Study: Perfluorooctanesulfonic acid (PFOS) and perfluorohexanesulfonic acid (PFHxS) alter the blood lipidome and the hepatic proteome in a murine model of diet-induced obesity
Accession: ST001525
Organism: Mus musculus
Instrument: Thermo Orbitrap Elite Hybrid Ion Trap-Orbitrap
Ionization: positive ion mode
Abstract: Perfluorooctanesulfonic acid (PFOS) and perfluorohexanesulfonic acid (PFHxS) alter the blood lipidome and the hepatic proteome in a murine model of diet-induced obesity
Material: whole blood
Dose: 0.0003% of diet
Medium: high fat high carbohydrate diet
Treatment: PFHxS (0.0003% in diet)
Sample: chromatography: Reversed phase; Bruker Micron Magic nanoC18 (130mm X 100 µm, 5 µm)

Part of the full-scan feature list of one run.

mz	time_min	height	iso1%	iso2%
793.522	49.99	3.2e4	86	-
1062.231	49.99	2.9e4	-	-
787.109	49.99	2.7e4	73	-
363.022	49.99	2.5e4	-	-
687.183	49.99	2.1e4	-	-
1170.276	49.99	2.0e4	-	-
816.037	49.99	2.0e4	-	-
786.252	49.99	1.9e4	-	-
358.048	49.99	1.7e4	-	-
1098.235	50.04	2.9e4	75	-
689.158	50.04	2.5e4	-	-
780.153	50.04	2.3e4	-	-
631.113	50.04	2.3e4	-	-
1097.235	50.04	2.1e4	-	-
948.196	50.04	2.1e4	-	-
631.188	50.04	2.1e4	-	-
749.998	50.04	2.0e4	-	-
800.159	50.11	3.5e4	-	-
1295.363	50.11	3.3e4	-	-
965.295	50.11	3.2e4	-	-
686.201	50.11	2.9e4	-	-
619.135	50.11	2.8e4	-	-
633.150	50.11	2.8e4	-	-
980.331	50.11	2.8e4	78	72
1012.361	50.11	2.7e4	-	-
1057.276	50.11	2.5e4	105	-
1064.234	50.11	2.4e4	-	-
383.044	50.11	2.1e4	-	-
714.091	50.11	2.0e4	-	-
625.037	50.11	1.9e4	-	-
966.294	50.18	3.3e4	58	-
771.511	50.18	3.2e4	-	-
980.277	50.18	2.9e4	83	-
737.180	50.18	2.5e4	-	-
1294.363	50.18	2.5e4	-	-
834.219	50.18	2.4e4	-	-
837.198	50.25	2.8e4	-	-
1061.229	50.25	2.6e4	-	-
402.345	50.25	2.3e4	-	-
727.484	50.25	1.8e4	109	-
